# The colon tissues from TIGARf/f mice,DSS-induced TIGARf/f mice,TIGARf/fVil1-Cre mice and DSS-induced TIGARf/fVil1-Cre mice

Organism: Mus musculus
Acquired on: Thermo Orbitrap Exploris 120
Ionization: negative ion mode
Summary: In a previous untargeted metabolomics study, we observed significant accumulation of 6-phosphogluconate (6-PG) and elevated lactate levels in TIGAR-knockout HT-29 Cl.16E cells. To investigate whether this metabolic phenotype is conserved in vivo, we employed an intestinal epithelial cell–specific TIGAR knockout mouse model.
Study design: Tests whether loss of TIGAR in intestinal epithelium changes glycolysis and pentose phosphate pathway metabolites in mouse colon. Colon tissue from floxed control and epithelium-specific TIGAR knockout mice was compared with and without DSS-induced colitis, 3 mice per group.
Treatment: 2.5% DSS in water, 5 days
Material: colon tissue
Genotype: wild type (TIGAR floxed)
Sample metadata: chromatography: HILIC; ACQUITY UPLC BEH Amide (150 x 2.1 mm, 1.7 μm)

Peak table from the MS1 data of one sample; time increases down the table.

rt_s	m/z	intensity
312	112.9856	1.0e6
312	357.0610	5.2e5
312	170.8332	1.6e5
312	379.0429	1.6e5
313	119.0170	2.5e5
313	254.0341	2.1e5
313	169.8777	2.0e5
314	119.9470	2.4e5
314	127.0013	1.7e5
315	189.0405	6.9e5
315	93.0207	2.1e5
315	129.0194	2.0e5
316	75.0088	2.0e5
316	143.9915	5.5e5
316	162.9399	2.7e5
316	158.9391	5.4e5
316	116.9286	2.7e5
316	282.0844	5.2e5
317	111.0200	4.4e5
317	87.0089	6.1e5
317	88.0404	3.4e5
317	83.0251	2.3e5
318	130.0510	6.0e5
318	176.0023	3.1e5
318	242.9665	2.3e5
318	352.1245	2.0e5
318	215.0280	1.7e5
318	84.0091	1.7e5
318	155.0099	1.3e5
318	111.0200	6.4e5
318	487.2369	2.6e5
318	256.0593	1.3e5
318	119.0349	1.7e5
318	119.0170	4.9e5
318	287.9942	4.6e5
318	75.0088	3.7e5
318	117.0193	3.3e5
318	174.0020	3.3e5
318	177.0405	2.6e5
318	99.0088	2.4e5
